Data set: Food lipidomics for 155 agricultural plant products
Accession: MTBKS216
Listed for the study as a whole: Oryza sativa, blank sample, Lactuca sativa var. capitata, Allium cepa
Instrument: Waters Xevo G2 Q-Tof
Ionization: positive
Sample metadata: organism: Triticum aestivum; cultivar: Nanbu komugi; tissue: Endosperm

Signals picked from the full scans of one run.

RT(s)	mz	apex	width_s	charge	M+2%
166	237.152	6.8e2	1	-	-
166	394.218	6.2e2	3	-	-
166	267.145	1.3e3	2	-	-
166	255.159	1.2e3	2	-	-
166	423.282	1.0e3	2	-	-
166	271.158	8.4e2	2	-	-
166	288.175	8.4e2	2	-	-
166	197.151	8.0e2	3	-	-
166	215.137	7.2e2	2	-	-
166	111.081	7.2e2	5	-	-
166	253.145	7.1e2	2	-	-
166	319.190	6.6e2	2	-	-
166	257.214	6.4e2	3	-	-
166	425.302	6.0e2	2	-	-
166	213.145	1.2e3	2	-	-
166	209.118	1.0e3	29	-	-
166	288.182	8.9e2	6	-	-
166	338.332	7.9e2	3	-	-
166	387.147	7.9e2	1	-	-
166	385.349	7.2e2	3	-	-
166	181.121	7.2e2	6	-	-
166	163.149	5.9e2	3	-	-
167	173.132	1.5e3	3	-	-
167	444.378	1.3e3	2	1	-
167	255.162	1.1e3	1	-	-
167	209.154	1.1e3	3	-	-
167	205.087	1.0e3	12	-	-
167	139.045	1.0e3	2	-	-
167	115.077	8.3e2	7	-	-
167	127.077	6.6e2	3	-	-
167	101.060	6.4e2	5	-	-
167	265.147	6.0e2	2	-	-
167	229.144	1.5e3	14	-	-
167	427.359	1.3e3	3	-	-
167	137.099	1.2e3	4	-	-
167	228.132	1.0e3	2	-	-
167	226.182	9.0e2	2	-	-
167	270.247	8.4e2	4	-	-
167	295.194	6.5e2	4	-	-
167	146.977	8.1e2	3	-	-
